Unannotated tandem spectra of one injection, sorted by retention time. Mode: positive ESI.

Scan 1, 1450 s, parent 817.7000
m/z;intensidad
184.0128;100
185.0150;28
186.0226;10
799.6938;24

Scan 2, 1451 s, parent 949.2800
m/z;intensidad
385.3559;15
570.2674;28
625.6864;20
633.8709;36
697.1727;15
710.3113;13
741.6718;15
804.9991;12
844.5056;24
888.6199;19
889.8676;30
890.6780;14
913.6000;12
920.1994;44
928.5153;18
930.1711;18
931.7914;100
932.6956;70

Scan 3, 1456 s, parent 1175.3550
m/z;intensidad
121.0830;5
145.0186;5
158.8292;7
163.0605;7
207.0698;6
237.0793;100
238.0789;21
239.0753;15
438.1680;5
536.2889;5
656.5865;6
924.3940;7
1050.8622;5

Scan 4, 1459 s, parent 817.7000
m/z;intensidad
184.0304;100
185.0058;26
186.1123;10
799.6018;28

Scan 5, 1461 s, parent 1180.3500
m/z;intensidad
908.3116;3
909.2952;4
1129.6145;6
1131.0626;100
1131.8273;4

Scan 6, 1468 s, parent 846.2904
m/z;intensidad
147.0655;12
149.0447;44
167.0550;6
184.0732;22
207.0322;19
209.0121;5
221.0842;100
225.0428;68
239.0950;34
281.0510;38
295.1029;21
299.0616;31
341.0166;3
355.0698;11
369.1219;7

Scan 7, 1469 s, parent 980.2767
m/z;intensidad
147.0657;19
149.0448;74
207.0323;15
221.0844;89
225.0429;53
239.0951;28
266.9987;14
281.0512;100
285.0097;33
299.0617;75
326.9665;12
341.0177;89
344.9763;17
355.0701;85
359.0286;72
400.9843;19
415.0368;47
429.0888;26

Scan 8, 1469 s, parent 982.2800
m/z;intensidad
147.0656;29
149.0447;99
221.0841;96
225.0429;66
239.0947;33
281.0510;100
282.0516;35
285.0099;35
299.0614;75
341.0174;82
342.0188;29
343.0157;32
355.0696;76
356.0697;35
357.0672;38
359.0284;66
360.0289;32
415.0369;35

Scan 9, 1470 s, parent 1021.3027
m/z;intensidad
330.3220;68
534.2462;29
663.8769;42
666.8337;29
743.8399;28
771.8197;34
825.8126;30
831.2422;68
838.6853;40
852.6612;24
889.7471;27
921.8661;25
947.8468;24
956.6826;31
962.7840;41
974.6012;30
975.8943;27
983.7150;100

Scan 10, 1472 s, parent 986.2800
m/z;intensidad
280.9763;57
282.0002;55
282.9717;81
283.9602;37
284.9495;35
343.0200;41
343.9877;28
355.9802;29
357.0764;51
358.1063;31
430.0098;40
431.0178;100
431.9984;83
432.9938;77
434.0627;26
505.0178;59
506.0354;61
506.9897;75

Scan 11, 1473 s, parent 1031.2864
m/z;intensidad
402.2925;39
417.1974;72
576.4897;97
577.6045;56
664.4973;32
684.5978;31
723.6508;70
839.0196;42
845.9437;54
883.8936;88
906.7543;34
942.6235;36
973.7400;85
985.9324;36
986.9116;41
989.7874;75
996.6154;72
1013.6708;100

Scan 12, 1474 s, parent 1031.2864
m/z;intensidad
390.8002;31
574.5491;39
576.4692;64
600.5172;29
685.1935;28
721.4564;54
758.6395;28
837.4948;43
839.6268;100
956.7159;32
968.6808;44
970.9615;91
972.6314;44
985.0901;37
988.0249;30
988.8814;33
1012.5660;48
1013.6966;58

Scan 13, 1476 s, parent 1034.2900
m/z;intensidad
725.5021;34
838.5801;16
840.7513;35
849.6116;18
851.4865;14
900.4590;23
920.2166;20
942.4471;20
971.9580;15
973.7822;20
974.7077;56
975.6944;43
984.9031;25
1000.7574;100
1001.7018;30
1007.2046;22
1015.6081;20
1016.7410;73

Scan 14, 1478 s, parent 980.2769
m/z;intensidad
147.0655;17
149.0448;81
207.0320;18
221.0843;80
225.0428;59
239.0947;31
266.9989;11
281.0511;100
285.0098;32
299.0614;73
341.0177;86
344.9766;17
355.0697;93
359.0283;73
400.9841;18
415.0367;43
429.0879;28
475.0017;12

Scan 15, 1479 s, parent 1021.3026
m/z;intensidad
333.3895;38
672.8368;100
764.7810;27
851.8157;38
874.3522;45
879.0374;24
907.8167;25
919.8478;27
936.5455;31
960.9451;69
961.8657;33
970.9173;41
975.0389;31
975.6771;62
977.8813;51
984.7379;37
1003.0231;27
1003.8679;85

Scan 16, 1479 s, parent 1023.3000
m/z;intensidad
381.3505;96
433.2151;31
449.9226;39
502.4301;36
654.2679;31
853.5428;100
880.9453;22
889.6776;41
962.0597;61
963.7262;49
979.7906;34
985.6598;23
986.5755;21
987.6948;86
994.8486;20
996.4517;46
1004.8890;65
1006.0758;71

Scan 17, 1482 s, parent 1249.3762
m/z;intensidad
207.0688;6
223.0626;7
237.0792;100
238.0798;20
239.0760;13
303.2124;4
313.7904;4
424.2703;3
464.8096;4
626.8475;3
817.9528;4
885.5994;4
923.6308;4
1186.9880;3

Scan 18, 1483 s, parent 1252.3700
m/z;intensidad
93.1076;5
135.8572;5
149.0449;7
160.0152;5
193.9986;5
223.0631;7
228.7756;6
237.0794;100
238.0800;38
239.0758;29
411.0252;5
454.6648;5
480.8694;6
841.1476;6
915.1089;5
1101.4850;5
1212.6306;6

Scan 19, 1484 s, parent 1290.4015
m/z;intensidad
392.3484;47
431.3035;33
729.3741;24
790.7182;15
858.7092;31
869.7852;11
885.8058;100
892.8116;8
942.8680;13
1087.3802;25
1091.1769;81
1179.3047;75
1236.9033;10
1255.8452;82
1272.4788;81

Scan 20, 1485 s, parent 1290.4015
m/z;intensidad
792.8381;17
878.7084;100
1015.7198;44
1121.5616;64
1153.7179;60
1202.3195;14
1205.5317;26
1230.7758;19
1234.5619;19
1236.6873;74
1237.8193;11
1239.7217;11
1249.0732;16
1249.9775;100
1271.9343;57

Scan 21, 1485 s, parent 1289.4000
m/z;intensidad
612.1739;54
695.6646;25
794.8652;37
842.7703;42
949.1464;37
1035.4335;31
1117.7847;47
1151.2679;28
1152.1161;28
1154.0194;26
1195.8026;35
1201.1381;55
1231.0078;56
1238.9900;40
1249.3210;27
1251.5499;100
1270.9366;94
1271.7607;58

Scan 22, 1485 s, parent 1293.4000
m/z;intensidad
461.2452;37
633.4607;28
653.8349;45
669.5335;21
852.7988;38
861.3216;37
878.6287;29
1030.5111;22
1039.6134;100
1059.6942;47
1100.0299;40
1158.0728;53
1190.9813;35
1216.2683;62
1247.9728;33
1248.6918;26
1255.7048;59
1283.5736;67

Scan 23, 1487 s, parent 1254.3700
m/z;intensidad
1203.6053;6
1205.0803;100

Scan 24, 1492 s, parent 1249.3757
m/z;intensidad
97.0564;5
98.1093;5
132.8885;6
145.1620;6
223.0635;12
237.0793;100
238.0799;18
424.4755;5
469.8659;6
566.9438;5
609.7712;6
807.5575;6
1074.4824;5
1149.4238;5
1196.3730;5
1220.0082;7

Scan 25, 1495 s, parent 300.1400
m/z;intensidad
102.0223;12
155.1558;11
161.8293;16
165.2150;11
168.0063;14
212.7892;18
240.2426;46
241.1905;32
245.2897;33
249.3076;17
254.1125;36
265.2542;18
268.3098;47
270.1281;11
272.3131;22
282.2133;88
283.2026;100
283.8551;11

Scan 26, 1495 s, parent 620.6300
m/z;intensidad
250.1943;8
251.1758;8
252.1977;3
264.1955;47
265.2050;52
266.1879;25
282.1921;6
283.1996;6
284.1839;5
354.3098;6
355.3194;5
589.5708;12
590.5327;9
601.5393;85
602.5236;100

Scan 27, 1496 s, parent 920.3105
m/z;intensidad
147.0656;12
149.0448;47
167.0556;7
184.0733;7
207.0322;19
209.0116;5
221.0844;100
225.0428;65
239.0951;30
281.0511;39
285.0091;3
295.1030;18
299.0615;28
341.0174;3
355.0698;13
369.1217;6

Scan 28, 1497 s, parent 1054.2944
m/z;intensidad
147.0653;22
149.0448;84
221.0843;100
222.0848;21
225.0428;57
239.0948;33
281.0511;87
282.0518;30
285.0093;43
299.0612;64
300.0619;23
341.0173;64
342.0181;29
355.0696;97
356.0703;50
359.0283;44
415.0370;35
416.0377;20

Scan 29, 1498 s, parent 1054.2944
m/z;intensidad
147.0656;14
149.0448;62
207.0323;16
221.0844;88
225.0429;51
239.0951;27
266.9990;16
281.0512;83
285.0098;37
299.0617;65
326.9659;11
341.0177;58
344.9765;16
355.0699;100
359.0288;48
400.9843;20
415.0370;36
429.0890;14

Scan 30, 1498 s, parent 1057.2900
m/z;intensidad
149.0448;84
221.0842;100
222.0848;29
225.0428;56
239.0947;30
281.0511;69
282.0513;37
283.0486;24
285.0092;28
299.0615;55
300.0616;27
341.0175;48
342.0180;28
343.0150;24
355.0699;76
356.0702;48
357.0671;34
359.0289;30

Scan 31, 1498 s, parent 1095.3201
m/z;intensidad
459.2329;21
603.9623;42
772.3688;45
837.8870;6
895.7996;18
923.6967;32
933.8892;33
966.3781;55
984.7388;100
995.8878;10
1009.9707;32
1035.4065;25
1044.8896;63
1050.6476;92
1066.0187;35
1076.1387;20
1077.6113;84
1078.7175;68

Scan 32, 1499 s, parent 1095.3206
m/z;intensidad
664.1693;26
679.4135;35
728.5880;22
760.5985;28
900.8247;56
905.8430;32
993.9975;33
1008.2099;34
1010.6394;19
1019.8633;49
1021.2880;17
1035.2751;42
1035.9177;100
1050.4862;41
1074.9701;54
1076.0563;59
1076.8906;82
1077.8445;19

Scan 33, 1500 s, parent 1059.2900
m/z;intensidad
266.9281;24
281.0049;45
282.0401;34
283.0107;37
283.9670;18
342.9719;19
355.0184;87
356.0020;69
357.0361;100
358.0119;63
429.0053;23
430.0706;32
431.0366;49
432.0435;25
504.1335;25
505.0607;35
506.0471;30
507.0943;18

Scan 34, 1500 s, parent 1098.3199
m/z;intensidad
292.2043;33
328.3349;19
678.6296;31
811.9468;68
851.8049;38
852.8318;29
853.8224;21
868.0182;24
885.0453;35
954.9658;29
960.4030;48
968.1201;26
1000.3484;23
1038.7424;28
1039.7291;22
1055.6578;14
1063.1151;43
1074.9540;100

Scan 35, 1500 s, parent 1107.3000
m/z;intensidad
464.3619;14
536.1896;28
589.3145;15
615.5360;19
921.0743;22
933.5283;14
974.7099;27
1028.5646;38
1047.9244;15
1049.8777;100
1061.1123;28
1062.8950;27
1071.6853;20
1074.7780;61
1075.8479;18
1076.6567;34
1089.0260;35
1090.3073;49

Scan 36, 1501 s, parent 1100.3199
m/z;intensidad
416.4298;22
769.6882;17
820.5548;36
823.9172;20
961.1157;36
1014.4390;25
1039.6299;37
1040.3770;62
1041.2334;26
1046.1761;56
1051.3126;34
1066.5100;33
1067.9331;18
1070.4115;28
1075.0023;52
1081.9879;100
1083.0420;73
1083.8496;27

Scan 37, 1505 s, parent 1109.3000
m/z;intensidad
461.6573;13
967.6441;14
973.6976;15
994.0676;15
1022.1069;16
1047.3760;24
1048.4321;22
1049.0931;17
1050.1284;40
1051.2501;13
1066.0663;14
1073.1560;24
1074.8767;56
1075.9386;56
1076.9514;41
1078.5317;16
1090.8022;69
1091.8462;100

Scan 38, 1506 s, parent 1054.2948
m/z;intensidad
149.0447;82
221.0842;81
225.0426;45
239.0951;27
266.9998;21
281.0510;91
282.0515;24
285.0092;41
299.0614;60
300.0608;20
341.0177;48
342.0171;21
355.0695;100
356.0699;42
359.0283;54
360.0270;18
415.0368;33
416.0372;20

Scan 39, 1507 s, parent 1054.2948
m/z;intensidad
147.0656;15
149.0447;64
207.0318;13
221.0843;79
225.0426;49
239.0950;28
266.9989;16
281.0510;83
285.0096;40
299.0618;60
326.9651;11
341.0173;61
344.9773;17
355.0697;100
359.0287;48
400.9843;17
415.0362;35
429.0876;12

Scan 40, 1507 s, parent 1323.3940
m/z;intensidad
112.0222;5
177.9202;4
185.9847;4
192.7833;4
223.0638;12
225.0478;4
237.0796;100
238.0803;19
239.0759;12
293.8125;4
312.7823;6
489.0256;4
659.0110;5
905.3628;4
1123.7468;5

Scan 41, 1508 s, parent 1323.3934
m/z;intensidad
110.9740;5
127.9720;4
175.9811;3
198.1514;4
205.8863;4
207.0680;7
221.0811;5
223.0645;13
230.2193;4
237.0793;100
238.0798;21
297.3545;4
299.0598;4
469.1520;4
692.6072;4
741.8470;4
1187.7280;4
1303.7661;4

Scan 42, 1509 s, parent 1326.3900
m/z;intensidad
181.0115;6
183.0465;6
223.0645;11
237.0793;100
238.0800;34
239.0760;21
325.0933;7
472.6756;7
644.2029;6
751.9944;6
755.9002;6
867.4825;7
913.4543;7
932.2390;7
1014.8906;7
1131.5801;5
1196.9329;8
1202.7864;7

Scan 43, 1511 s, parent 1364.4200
m/z;intensidad
695.4337;20
785.6912;69
803.6953;83
855.5107;41
893.5205;37
1023.8992;55
1037.9308;24
1062.0815;19
1103.8628;75
1141.6943;40
1177.0211;51
1205.8871;45
1283.0544;43
1301.6125;30
1318.9514;32
1324.8577;37
1345.9656;100
1347.3591;26

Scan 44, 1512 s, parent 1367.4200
m/z;intensidad
950.8593;23
958.0532;28
1035.1649;19
1041.8083;17
1042.9377;38
1080.9658;20
1150.3628;17
1236.9806;17
1241.2117;16
1249.4166;25
1265.7236;19
1279.9949;22
1293.0636;35
1304.0209;34
1307.2063;23
1308.5907;31
1336.9698;21
1349.2529;100

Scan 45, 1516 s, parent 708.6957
m/z;intensidad
409.3694;22
411.3527;26
523.4929;13
549.5414;10
558.0446;6
575.4345;10
590.5765;6
632.5349;100
648.5114;18
649.4847;15
650.5247;91
652.4935;8
663.5036;12
672.6506;16
673.5443;36
690.6021;73
691.5969;60
700.7661;7

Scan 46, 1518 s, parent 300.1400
m/z;intensidad
90.0602;12
98.0625;5
140.1051;10
162.0946;5
168.0687;10
177.1660;24
203.9804;7
232.0906;5
236.1711;6
237.0983;4
240.2361;28
258.3024;35
265.2321;18
271.0234;12
272.1921;11
273.2036;3
282.2532;100
283.1764;47

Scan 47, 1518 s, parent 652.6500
m/z;intensidad
268.2997;17
280.2995;10
282.3152;20
284.2946;9
298.3100;20
309.2782;5
316.3203;5
354.3730;10
368.3881;4
370.3673;3
616.6400;6
634.6492;100

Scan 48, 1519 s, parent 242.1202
m/z;intensidad
98.0717;3
153.0935;4
169.1446;5
181.9992;100
183.1302;13
184.0711;4
200.0853;4
206.2179;7
223.0184;5
224.2070;36
225.1830;7

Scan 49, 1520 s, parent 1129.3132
m/z;intensidad
147.0655;22
149.0447;87
221.0842;100
225.0427;73
239.0949;34
266.9982;23
281.0511;78
285.0095;40
299.0617;66
341.0172;70
342.0180;23
343.0158;22
355.0696;85
356.0706;34
357.0672;27
359.0282;55
360.0283;23
415.0368;23

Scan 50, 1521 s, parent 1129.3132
m/z;intensidad
149.0446;76
207.0316;21
221.0840;100
222.0848;22
225.0426;69
239.0949;35
266.9988;21
281.0509;79
282.0514;24
285.0094;43
299.0614;62
341.0171;70
342.0178;27
355.0696;82
356.0698;41
359.0283;61
360.0284;24
415.0364;26

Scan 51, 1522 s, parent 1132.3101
m/z;intensidad
149.0447;94
221.0843;100
222.0846;34
225.0430;75
227.0397;34
239.0954;35
281.0509;67
282.0512;34
283.0482;40
285.0095;43
299.0622;57
341.0167;52
342.0176;35
343.0155;42
355.0692;71
356.0705;41
357.0671;54
359.0286;39

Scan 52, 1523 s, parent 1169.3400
m/z;intensidad
293.1549;22
742.6523;40
748.7388;36
752.5303;27
838.9002;70
903.2886;16
951.8726;32
1015.7935;36
1036.7476;40
1076.7832;77
1107.1409;17
1108.9816;18
1109.6793;30
1110.8867;16
1123.0389;24
1141.5511;28
1150.9447;100
1151.7817;26

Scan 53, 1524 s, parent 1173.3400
m/z;intensidad
517.1115;53
565.1794;23
624.4485;63
878.1516;26
1058.8499;55
1088.8108;13
1137.1198;18
1155.2123;100
1156.0454;89

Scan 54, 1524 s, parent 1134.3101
m/z;intensidad
149.0449;88
221.0848;100
222.0868;34
223.0803;44
225.0439;81
227.0385;38
281.0510;67
283.0487;78
299.0631;64
301.0565;56
343.0138;57
344.0153;40
355.0658;35
357.0667;60
358.0710;39
361.0255;62
1118.2419;36
1119.2542;59

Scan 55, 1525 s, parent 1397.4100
m/z;intensidad
1051.2513;3
1052.2571;6
1125.3671;5
1126.2950;13
1346.7843;4
1347.6376;24
1348.2791;100

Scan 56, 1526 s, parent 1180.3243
m/z;intensidad
705.7639;27
749.4370;36
760.4745;35
950.8922;24
954.3934;24
965.7997;19
1023.0479;24
1049.1729;46
1077.1840;32
1120.9861;60
1121.9792;28
1123.7075;31
1134.7208;38
1139.4771;43
1148.9558;20
1149.7959;25
1162.7412;100
1163.8080;87

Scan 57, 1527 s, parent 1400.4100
m/z;intensidad
1127.2307;4
1128.2572;5
1129.2325;9
1349.3914;3
1350.4941;25
1351.2301;100

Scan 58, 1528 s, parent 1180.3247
m/z;intensidad
533.4896;10
631.4570;12
787.4956;11
1037.9520;10
1047.8859;18
1048.8978;12
1066.1649;10
1076.1519;40
1080.0067;27
1091.9951;32
1093.5665;14
1118.1427;36
1119.9309;53
1120.7402;17
1121.6312;13
1132.7939;12
1144.1145;14
1162.2396;100

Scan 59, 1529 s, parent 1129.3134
m/z;intensidad
147.0655;18
149.0447;76
207.0325;20
221.0842;100
225.0428;60
239.0949;31
266.9991;18
281.0505;77
282.0519;20
285.0093;37
299.0615;55
341.0179;60
342.0174;27
355.0697;71
356.0695;23
357.0654;26
359.0280;56
415.0386;30

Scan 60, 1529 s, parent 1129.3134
m/z;intensidad
149.0447;73
207.0332;18
221.0839;100
222.0854;19
225.0423;80
239.0952;33
281.0507;84
282.0506;22
285.0092;42
299.0612;55
341.0170;64
342.0185;31
355.0696;85
356.0700;35
359.0285;59
400.9836;27
415.0370;31
429.0896;19

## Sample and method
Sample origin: Homo sapiens
Instrument: LTQ Velos ETD
Clinical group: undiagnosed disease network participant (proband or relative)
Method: LC-MS/MS lipidomics, positive mode
Material: blood plasma
Dataset: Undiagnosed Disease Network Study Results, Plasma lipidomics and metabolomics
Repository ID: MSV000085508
